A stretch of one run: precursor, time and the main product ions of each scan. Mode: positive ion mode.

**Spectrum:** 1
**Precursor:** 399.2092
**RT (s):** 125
M/Z RelativeIntensity
99.009 54
115.929 71
133.075 48
149.071 79
179.026 54
247.916 52
252.846 47
329.171 51
338.170 44
339.141 52
339.182 411
340.183 66
341.157 86
341.199 98
357.194 107
397.192 52
399.207 1000
END

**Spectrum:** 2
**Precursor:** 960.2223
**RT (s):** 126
M/Z RelativeIntensity
327.221 44
339.184 934
340.182 167
341.199 745
342.202 151
357.193 99
369.196 42
371.173 53
644.009 1000
645.017 322
646.013 83
649.877 44
END

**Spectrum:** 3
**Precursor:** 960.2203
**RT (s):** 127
M/Z RelativeIntensity
325.204 69
337.171 52
339.183 590
339.242 44
340.185 125
341.200 728
342.196 76
343.178 76
343.213 127
355.179 92
357.188 54
399.205 54
644.014 1000
645.018 192
END

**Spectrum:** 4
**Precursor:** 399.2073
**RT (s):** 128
M/Z RelativeIntensity
98.953 6
107.058 5
121.076 7
133.074 7
157.078 6
194.918 6
244.912 6
276.942 9
309.945 6
339.183 221
340.186 43
341.198 32
355.175 5
357.193 14
399.207 1000
END

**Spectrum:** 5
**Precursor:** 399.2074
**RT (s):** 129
M/Z RelativeIntensity
91.020 5
105.040 6
115.930 7
157.076 6
339.183 220
340.185 43
341.198 19
342.198 5
355.174 6
399.207 1000
END

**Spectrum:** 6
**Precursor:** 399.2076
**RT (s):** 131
M/Z RelativeIntensity
115.930 5
123.050 6
183.093 13
187.091 8
197.110 7
203.037 5
204.914 5
207.114 6
213.112 5
339.182 227
340.184 38
341.197 30
357.189 11
358.212 6
399.206 1000
END

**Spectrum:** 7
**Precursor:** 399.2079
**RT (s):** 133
M/Z RelativeIntensity
109.073 20
145.075 21
152.999 18
161.072 30
171.091 21
173.071 23
175.009 18
188.897 27
195.100 19
254.927 18
299.180 19
314.890 20
328.857 19
337.166 26
339.183 304
340.188 65
341.194 82
342.209 18
357.195 26
359.181 20
397.184 20
399.208 1000
END

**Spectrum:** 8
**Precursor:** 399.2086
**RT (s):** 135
M/Z RelativeIntensity
115.931 79
131.006 58
179.015 62
180.081 52
207.133 54
250.917 55
329.170 55
337.166 119
339.182 541
340.185 202
341.200 124
367.142 212
368.146 65
373.155 59
393.965 55
399.208 1000
END

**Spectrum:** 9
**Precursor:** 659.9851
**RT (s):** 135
M/Z RelativeIntensity
311.116 61
325.201 76
327.219 70
337.163 60
339.181 310
340.186 163
341.160 148
341.199 1000
342.201 451
343.163 72
343.214 142
344.217 59
345.191 60
345.231 100
355.174 274
356.183 147
357.195 385
358.205 50
359.209 96
369.202 50
494.826 47
622.020 67
END

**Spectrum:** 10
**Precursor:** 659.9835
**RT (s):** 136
M/Z RelativeIntensity
323.184 33
325.207 104
327.143 33
327.216 78
338.166 34
339.184 338
340.188 111
341.199 1000
342.165 32
342.201 299
343.177 80
343.217 97
345.225 34
355.178 305
356.184 33
356.202 40
357.194 399
358.202 81
359.204 57
373.194 44
419.172 45
539.077 34
END

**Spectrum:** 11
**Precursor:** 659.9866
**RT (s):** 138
M/Z RelativeIntensity
158.940 32
325.205 104
326.213 93
327.219 117
339.183 302
340.186 106
341.159 73
341.199 1000
341.244 41
342.203 373
342.815 32
343.178 85
343.217 161
344.180 68
345.203 52
353.165 35
355.179 331
356.181 69
357.151 45
357.194 330
358.202 71
359.207 80
END

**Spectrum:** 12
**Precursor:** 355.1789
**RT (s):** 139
M/Z RelativeIntensity
95.014 68
176.921 64
187.090 72
196.886 68
224.923 56
226.115 55
339.183 172
353.158 73
355.179 1000
END

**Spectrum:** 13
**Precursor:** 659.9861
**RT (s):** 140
M/Z RelativeIntensity
182.029 40
283.145 42
323.192 36
325.199 123
326.203 89
327.216 115
328.189 45
339.182 375
340.189 118
341.157 86
341.198 1000
342.203 307
342.718 37
343.178 62
343.215 201
344.222 71
345.227 108
355.179 298
356.181 98
357.195 281
358.197 103
359.210 79
END

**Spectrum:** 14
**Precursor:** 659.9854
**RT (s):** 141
M/Z RelativeIntensity
323.185 71
325.170 35
325.207 71
326.207 50
327.216 143
339.181 208
340.183 80
341.198 1000
342.202 171
343.172 75
343.211 195
344.218 52
345.156 139
345.236 62
346.161 32
354.206 33
355.181 273
356.183 37
357.193 267
359.207 102
488.799 31
622.040 33
END

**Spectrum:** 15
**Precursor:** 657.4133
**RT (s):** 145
M/Z RelativeIntensity
323.186 41
325.202 139
327.221 91
328.221 55
338.170 32
339.137 42
339.184 1000
340.188 179
341.198 746
342.163 28
342.201 152
343.182 69
343.209 59
353.167 54
354.209 28
355.178 224
356.181 50
356.229 25
357.195 343
358.195 102
399.202 26
488.955 26
END

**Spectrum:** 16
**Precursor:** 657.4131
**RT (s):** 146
M/Z RelativeIntensity
325.203 137
326.206 35
327.217 86
337.166 40
338.166 42
339.184 874
340.186 247
341.156 49
341.199 1000
342.200 209
343.179 74
343.212 103
353.202 38
355.178 310
356.185 65
357.195 452
358.195 40
359.210 64
387.177 54
476.367 43
553.917 31
569.494 49
END

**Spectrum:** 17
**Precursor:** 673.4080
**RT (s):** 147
M/Z RelativeIntensity
337.168 64
339.183 478
340.186 110
341.197 324
342.205 40
343.215 41
353.163 38
353.196 50
354.194 39
355.178 623
355.213 146
356.180 132
357.195 1000
358.199 234
359.176 59
359.208 137
359.247 59
361.226 43
369.199 46
371.178 97
373.188 57
549.006 38
END

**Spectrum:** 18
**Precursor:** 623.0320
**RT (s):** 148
M/Z RelativeIntensity
289.929 53
331.944 75
351.953 55
393.962 152
413.971 112
415.966 99
455.982 158
457.979 38
475.990 184
477.984 308
478.982 36
540.004 838
541.008 82
558.015 268
623.032 1000
END

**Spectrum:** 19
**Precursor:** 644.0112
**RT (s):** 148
M/Z RelativeIntensity
229.095 77
232.912 55
323.182 140
325.202 1000
326.209 252
327.185 186
327.219 647
328.217 169
329.235 73
331.211 52
339.180 350
340.188 216
341.162 135
341.201 566
342.203 163
343.178 76
343.217 188
350.903 50
355.175 65
366.888 52
403.167 57
644.011 418
END

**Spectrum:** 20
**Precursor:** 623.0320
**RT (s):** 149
M/Z RelativeIntensity
289.931 60
331.944 93
351.950 66
393.964 180
413.972 98
415.967 111
455.984 146
457.978 60
475.989 186
477.984 266
540.004 851
541.005 114
558.015 252
623.032 1000
END

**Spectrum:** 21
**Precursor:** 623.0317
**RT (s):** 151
M/Z RelativeIntensity
289.931 54
290.915 40
311.935 41
331.945 75
351.952 65
353.947 37
373.954 37
393.964 182
413.971 98
415.965 98
455.984 141
457.980 58
475.990 155
477.985 296
540.004 789
541.007 82
558.016 265
559.020 40
623.032 1000
END

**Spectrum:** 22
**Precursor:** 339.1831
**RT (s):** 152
M/Z RelativeIntensity
95.052 129
105.040 134
137.068 112
159.054 165
172.970 123
261.133 180
262.912 112
282.128 121
337.167 134
339.182 1000
END

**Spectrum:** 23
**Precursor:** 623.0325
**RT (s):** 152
M/Z RelativeIntensity
289.932 48
331.942 99
351.953 66
352.936 39
373.956 49
393.963 169
413.973 107
415.965 131
455.982 142
457.980 49
475.991 159
477.986 296
540.005 831
541.006 111
558.014 248
623.032 1000
END

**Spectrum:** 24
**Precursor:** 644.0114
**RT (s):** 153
M/Z RelativeIntensity
82.988 110
279.108 112
295.131 56
309.121 53
323.190 95
325.202 1000
326.206 224
327.184 269
327.220 667
328.220 138
331.216 59
339.184 610
340.187 160
341.196 565
342.152 72
342.206 160
343.186 84
343.211 88
357.202 62
518.488 52
602.018 62
644.012 311
END

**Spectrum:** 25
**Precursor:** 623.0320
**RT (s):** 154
M/Z RelativeIntensity
289.930 40
331.943 77
351.951 47
373.958 35
393.963 155
413.969 111
415.966 98
455.981 158
457.979 41
475.990 175
477.985 305
478.984 51
540.004 773
541.007 92
558.016 230
559.019 35
623.032 1000
END

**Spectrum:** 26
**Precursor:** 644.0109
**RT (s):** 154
M/Z RelativeIntensity
266.132 55
279.107 76
323.139 60
323.187 209
324.186 102
325.204 1000
326.205 306
327.146 55
327.186 145
327.219 523
328.223 146
339.183 543
340.185 163
341.198 931
342.200 231
343.205 106
355.177 157
502.494 57
644.015 436
END

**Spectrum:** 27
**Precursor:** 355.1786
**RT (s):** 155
M/Z RelativeIntensity
79.020 41
93.036 59
105.040 59
107.055 78
115.978 40
117.039 43
119.054 47
143.059 42
147.091 42
171.013 38
173.107 37
206.170 49
210.910 36
224.183 42
233.133 37
242.901 36
253.180 45
327.150 39
339.180 62
353.157 73
353.193 58
355.176 1000
END

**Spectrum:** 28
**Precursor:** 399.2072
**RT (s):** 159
M/Z RelativeIntensity
82.985 10
95.053 9
105.038 13
130.974 17
171.092 19
185.077 12
215.119 9
227.125 9
232.948 9
321.178 19
322.175 8
324.880 10
339.183 365
340.188 84
341.199 72
343.182 8
357.198 9
359.182 13
381.190 9
399.207 1000
END

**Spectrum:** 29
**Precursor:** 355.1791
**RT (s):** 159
M/Z RelativeIntensity
98.955 57
105.038 50
121.070 54
144.965 61
164.058 59
175.052 86
197.109 50
199.123 53
205.021 60
254.123 79
294.964 53
295.140 72
339.182 127
353.162 111
355.180 1000
END

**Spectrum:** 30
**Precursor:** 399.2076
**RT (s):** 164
M/Z RelativeIntensity
121.071 11
155.055 9
159.093 9
175.089 10
194.914 10
197.122 9
199.093 9
242.958 13
243.118 15
261.957 9
266.148 8
294.933 9
303.142 25
304.155 9
327.144 9
339.184 120
340.188 39
341.200 52
342.200 8
357.194 21
369.152 9
399.207 1000
END

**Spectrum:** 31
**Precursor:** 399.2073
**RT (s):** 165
M/Z RelativeIntensity
79.021 10
98.955 8
107.058 8
119.055 9
130.977 9
133.948 6
143.061 7
145.075 8
151.090 9
195.097 7
199.087 6
243.118 11
244.126 7
298.890 6
303.148 30
303.929 6
324.219 7
339.183 130
340.190 28
341.198 19
357.191 14
399.207 1000
END

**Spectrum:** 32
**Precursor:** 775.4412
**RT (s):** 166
M/Z RelativeIntensity
157.061 134
248.918 48
325.207 50
339.185 59
357.196 50
399.207 1000
400.213 182
401.219 89
413.186 50
415.205 142
443.989 48
467.510 50
644.016 68
END

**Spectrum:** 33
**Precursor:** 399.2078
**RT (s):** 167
M/Z RelativeIntensity
105.040 27
115.931 31
121.035 26
121.075 43
122.981 26
161.074 32
187.124 38
209.118 28
217.092 24
252.953 25
253.177 30
259.985 24
271.062 24
290.927 24
339.183 304
340.188 58
341.198 87
357.190 36
399.207 1000
END

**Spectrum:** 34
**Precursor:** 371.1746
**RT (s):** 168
M/Z RelativeIntensity
130.976 64
149.069 49
159.091 57
160.902 49
161.068 48
200.132 58
213.105 54
224.922 60
261.094 69
265.187 49
266.973 50
268.972 62
272.084 49
313.123 52
313.929 54
339.145 60
355.168 98
356.178 50
369.166 264
371.173 1000
END

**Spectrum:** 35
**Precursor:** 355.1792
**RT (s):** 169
M/Z RelativeIntensity
84.928 65
125.033 39
149.113 41
150.079 39
191.121 41
241.958 41
256.869 47
294.878 44
295.176 46
337.169 201
338.163 40
353.153 56
355.178 1000
END

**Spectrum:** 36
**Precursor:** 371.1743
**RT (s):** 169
M/Z RelativeIntensity
81.037 50
84.926 51
98.947 53
105.040 88
109.033 65
121.074 62
133.035 53
145.074 72
171.093 74
176.059 56
187.064 63
188.895 79
189.104 52
214.900 59
318.982 53
337.165 58
341.168 104
355.183 81
356.244 59
369.158 130
369.195 229
371.174 1000
END

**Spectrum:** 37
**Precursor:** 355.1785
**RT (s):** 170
M/Z RelativeIntensity
119.061 101
123.013 55
130.872 66
133.074 69
143.059 60
147.052 57
157.080 85
164.900 79
177.073 83
223.134 59
249.076 61
297.129 59
331.198 55
337.169 144
339.184 196
355.178 1000
END

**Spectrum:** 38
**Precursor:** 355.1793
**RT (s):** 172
M/Z RelativeIntensity
81.036 46
90.944 26
109.038 39
135.090 28
143.062 27
186.936 26
189.082 26
211.129 27
227.163 35
245.075 30
255.113 41
276.872 28
295.023 29
310.903 26
311.186 36
312.899 26
337.166 272
353.169 46
355.178 1000
END

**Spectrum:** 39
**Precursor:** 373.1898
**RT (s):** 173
M/Z RelativeIntensity
105.037 70
107.055 60
133.073 86
145.079 89
147.055 53
161.072 51
171.094 83
175.091 57
191.000 54
229.096 65
249.949 53
251.055 65
311.150 59
312.853 60
315.147 85
355.179 311
371.174 441
373.189 1000
END

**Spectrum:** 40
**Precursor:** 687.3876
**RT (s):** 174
M/Z RelativeIntensity
327.213 63
339.181 302
340.184 72
341.167 68
341.201 160
342.204 71
353.161 96
355.179 1000
356.185 311
357.193 578
358.202 78
359.216 88
369.161 440
369.191 260
369.231 87
370.165 101
370.188 87
371.174 243
372.175 88
372.213 64
373.187 231
373.228 112
END

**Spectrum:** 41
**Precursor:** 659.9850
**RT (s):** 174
M/Z RelativeIntensity
325.201 160
326.207 67
327.184 68
327.216 130
337.165 113
339.146 70
339.180 325
340.188 81
341.200 1000
342.201 378
343.172 70
343.217 442
344.219 80
345.244 53
353.208 52
355.178 557
356.142 49
356.181 109
357.192 336
358.201 95
359.208 73
429.953 48
END

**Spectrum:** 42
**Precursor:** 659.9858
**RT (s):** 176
M/Z RelativeIntensity
295.121 78
325.209 91
327.185 53
327.225 75
329.232 40
339.139 45
339.182 395
340.190 137
341.198 1000
342.200 206
343.176 104
343.214 518
344.215 101
345.228 93
354.163 39
355.142 162
355.179 270
356.179 56
357.194 493
358.196 122
359.212 38
398.902 41
END

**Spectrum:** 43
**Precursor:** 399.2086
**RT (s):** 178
M/Z RelativeIntensity
115.930 42
130.979 28
131.059 51
133.076 45
176.086 27
184.096 27
206.906 28
248.964 28
339.183 315
340.184 82
341.196 121
369.156 33
399.208 1000
END

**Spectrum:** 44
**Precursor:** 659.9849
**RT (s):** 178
M/Z RelativeIntensity
313.131 67
325.201 112
327.185 79
327.219 106
339.147 143
339.180 346
340.188 146
341.199 1000
342.205 322
343.176 135
343.214 368
344.215 134
345.123 44
351.091 46
353.166 93
354.167 96
355.179 339
356.186 88
357.195 228
358.200 60
359.211 89
371.177 53
END

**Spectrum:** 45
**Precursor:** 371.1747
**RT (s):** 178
M/Z RelativeIntensity
84.926 144
100.942 160
159.092 180
163.053 167
187.093 126
189.033 163
214.885 110
229.902 120
243.051 113
245.923 133
296.122 133
297.989 123
327.174 107
339.146 272
339.183 261
341.170 211
353.171 138
355.948 180
369.188 518
371.175 1000
END

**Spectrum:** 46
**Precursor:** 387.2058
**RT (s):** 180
M/Z RelativeIntensity
107.054 48
109.070 39
147.093 33
157.075 56
159.095 50
201.075 33
222.880 41
233.096 59
243.052 39
258.153 41
280.977 32
288.911 50
341.172 37
353.163 44
355.138 37
359.179 82
369.191 114
370.172 39
371.177 45
385.153 98
385.189 68
387.206 1000
END

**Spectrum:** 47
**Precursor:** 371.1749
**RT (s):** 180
M/Z RelativeIntensity
119.062 45
121.038 35
143.978 46
147.091 35
201.112 36
250.922 34
259.152 35
292.908 37
327.153 57
333.937 35
339.187 59
353.157 49
355.177 39
369.157 87
369.195 163
371.174 1000
END

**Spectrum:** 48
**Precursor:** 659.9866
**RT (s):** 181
M/Z RelativeIntensity
308.990 53
325.205 112
326.213 41
337.177 68
339.184 282
340.190 128
341.198 1000
342.204 199
343.177 63
343.215 292
344.187 43
345.227 85
346.235 54
354.170 50
355.179 260
356.178 95
357.196 211
358.201 49
359.210 70
360.207 41
389.215 38
505.010 41
END

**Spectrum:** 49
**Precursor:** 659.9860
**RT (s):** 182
M/Z RelativeIntensity
145.079 47
313.134 58
325.207 80
326.208 60
327.187 59
327.218 142
339.185 421
340.183 136
341.200 1000
342.201 247
343.214 417
344.215 55
345.224 48
353.163 99
354.170 63
355.179 362
356.182 93
357.195 458
358.193 49
359.211 118
361.227 77
371.176 59
END

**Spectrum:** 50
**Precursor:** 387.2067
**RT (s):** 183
M/Z RelativeIntensity
135.052 34
149.070 33
193.021 32
197.110 35
268.950 45
306.972 37
315.149 34
332.951 39
341.166 91
385.154 175
385.189 122
385.223 68
387.205 1000
END

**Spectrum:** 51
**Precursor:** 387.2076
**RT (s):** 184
M/Z RelativeIntensity
84.922 31
91.020 32
121.034 31
133.072 28
145.076 28
147.091 23
163.092 24
173.112 25
204.872 30
213.897 24
217.074 29
222.875 33
249.113 24
294.884 27
309.115 28
327.176 30
327.219 27
341.187 27
369.162 27
385.152 73
385.190 85
387.208 1000
END

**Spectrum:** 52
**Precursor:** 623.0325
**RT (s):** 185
M/Z RelativeIntensity
289.930 42
331.944 107
351.951 55
393.963 168
395.961 39
413.970 102
415.966 91
455.981 132
457.976 39
475.989 147
477.985 277
540.004 745
541.006 99
558.015 268
623.032 1000
END

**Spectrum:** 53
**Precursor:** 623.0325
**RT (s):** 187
M/Z RelativeIntensity
125.963 41
269.923 37
289.933 52
331.942 91
351.949 78
353.946 40
393.963 192
413.969 97
415.965 87
455.982 143
457.980 51
475.990 210
477.984 321
478.986 39
540.004 822
541.006 90
558.014 247
623.032 1000
END

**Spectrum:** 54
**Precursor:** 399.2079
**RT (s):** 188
M/Z RelativeIntensity
117.040 29
143.060 39
157.079 28
185.112 24
195.103 24
215.089 25
233.060 28
296.961 23
339.182 325
340.184 42
341.196 117
397.192 311
399.206 1000
END

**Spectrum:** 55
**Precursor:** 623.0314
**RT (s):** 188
M/Z RelativeIntensity
269.924 48
289.930 41
311.934 39
331.943 74
351.953 74
353.948 36
373.957 38
393.964 163
413.970 126
415.965 100
455.983 155
475.989 180
477.985 297
478.981 36
540.004 828
541.006 98
558.015 275
623.032 1000
END

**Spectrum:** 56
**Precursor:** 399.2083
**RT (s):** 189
M/Z RelativeIntensity
143.063 53
158.087 68
262.841 44
339.145 67
339.185 500
340.143 43
340.188 55
341.198 200
355.180 85
357.198 81
397.189 166
399.207 1000
END

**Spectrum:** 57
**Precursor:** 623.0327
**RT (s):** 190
M/Z RelativeIntensity
287.935 42
289.929 54
291.927 42
331.944 88
351.951 47
393.964 150
395.962 39
413.970 124
415.966 124
455.983 137
457.979 40
475.989 178
477.984 347
478.988 39
540.004 764
541.008 100
558.016 284
559.019 40
623.031 1000
END

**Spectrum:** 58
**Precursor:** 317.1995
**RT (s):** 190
M/Z RelativeIntensity
91.021 331
105.039 952
107.055 504
119.056 899
121.037 336
129.043 316
131.058 467
133.074 1000
135.055 315
143.059 557
145.076 636
147.090 469
149.072 441
157.077 367
159.093 514
161.072 531
169.077 433
171.094 333
173.111 475
175.089 412
177.069 470
183.094 328
END

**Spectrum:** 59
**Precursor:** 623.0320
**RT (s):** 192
M/Z RelativeIntensity
289.931 50
291.924 35
331.942 66
351.950 64
373.958 40
393.963 178
413.970 119
415.966 112
455.983 130
457.979 35
475.989 185
477.984 331
540.003 788
541.007 92
558.015 267
623.031 1000
END

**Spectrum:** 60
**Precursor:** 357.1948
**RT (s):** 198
M/Z RelativeIntensity
79.018 34
93.038 62
129.043 75
131.056 60
133.073 39
145.075 60
155.063 42
157.078 132
158.088 35
159.093 40
161.073 38
163.017 33
166.053 54
169.078 51
183.096 43
195.101 37
197.113 66
205.064 40
211.128 36
297.133 208
355.181 268
357.193 1000
END

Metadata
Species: Sarcophyton glaucum
MS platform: maXis
Study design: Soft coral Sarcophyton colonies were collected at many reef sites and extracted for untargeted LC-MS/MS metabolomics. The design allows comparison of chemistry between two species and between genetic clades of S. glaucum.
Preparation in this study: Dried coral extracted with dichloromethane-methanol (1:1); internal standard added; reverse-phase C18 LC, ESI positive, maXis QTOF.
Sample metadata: genotype: clade F; extract: dichloromethane-methanol (1:1); method: C18 reverse phase, ESI positive, maXis; latitude and longitude as deposited: 7.54 N, 134.47 E; material: soft coral tissue, dried
Title: Sarcophyton coral samples from Palau
